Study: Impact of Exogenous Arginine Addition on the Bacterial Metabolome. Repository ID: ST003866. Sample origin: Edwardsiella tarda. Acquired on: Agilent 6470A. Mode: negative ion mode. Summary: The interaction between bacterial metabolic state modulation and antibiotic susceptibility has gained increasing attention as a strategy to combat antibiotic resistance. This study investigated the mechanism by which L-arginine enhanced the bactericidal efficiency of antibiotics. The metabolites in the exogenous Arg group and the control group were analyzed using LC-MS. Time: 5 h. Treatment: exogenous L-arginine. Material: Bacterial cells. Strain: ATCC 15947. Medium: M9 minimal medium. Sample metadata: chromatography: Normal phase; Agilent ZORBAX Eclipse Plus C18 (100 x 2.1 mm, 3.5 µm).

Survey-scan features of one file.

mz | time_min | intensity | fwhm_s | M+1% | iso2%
371.900 | 6.08 | 1.3e6 | 65 | - | -
237.015 | 6.08 | 9.9e5 | 34 | - | -
369.239 | 6.08 | 9.2e5 | 2 | - | -
260.916 | 6.08 | 8.7e5 | 25 | - | -
333.054 | 6.08 | 7.4e5 | 5 | - | -
113.007 | 6.08 | 7.3e5 | 10 | - | -
216.988 | 6.09 | 2.7e6 | 29 | - | -
291.082 | 6.09 | 1.9e6 | 3 | - | -
352.986 | 6.09 | 1.8e6 | 63 | - | -
134.060 | 6.09 | 1.3e6 | 7 | - | -
515.034 | 6.09 | 8.7e5 | 20 | - | -
271.109 | 6.10 | 1.5e6 | 3 | - | -
483.027 | 6.10 | 1.2e6 | 56 | - | -
219.951 | 6.10 | 1.0e6 | 53 | - | -
455.033 | 6.10 | 1.0e6 | 62 | - | -
320.980 | 6.10 | 9.3e5 | 66 | - | -
343.039 | 6.10 | 7.4e5 | 4 | - | -
275.053 | 6.11 | 2.7e6 | 4 | - | -
397.029 | 6.11 | 2.3e6 | 34 | - | -
293.003 | 6.11 | 2.0e6 | 39 | - | -
207.967 | 6.11 | 1.8e6 | 82 | - | -
317.022 | 6.11 | 1.8e6 | 38 | - | -
313.119 | 6.11 | 1.7e6 | 3 | - | -
411.026 | 6.11 | 1.7e6 | 38 | - | -
473.024 | 6.11 | 1.4e6 | 56 | - | -
351.044 | 6.11 | 1.4e6 | 27 | - | -
211.917 | 6.11 | 1.2e6 | 42 | - | -
383.050 | 6.11 | 1.1e6 | 19 | - | -
365.887 | 6.11 | 9.4e5 | 19 | - | -
291.025 | 6.11 | 8.6e5 | 12 | - | -
164.926 | 6.11 | 8.2e5 | 3 | - | -
357.921 | 6.11 | 7.9e5 | 9 | - | -
399.045 | 6.11 | 7.7e5 | 10 | - | -
403.020 | 6.12 | 3.0e6 | 38 | - | -
277.009 | 6.12 | 2.0e6 | 37 | - | -
251.011 | 6.12 | 1.5e6 | 34 | - | -
409.029 | 6.12 | 1.5e6 | 39 | - | -
969.972 | 6.12 | 1.3e6 | 3 | 76 | -
352.853 | 6.12 | 9.9e5 | 37 | - | -
288.991 | 6.13 | 2.7e6 | 33 | - | -
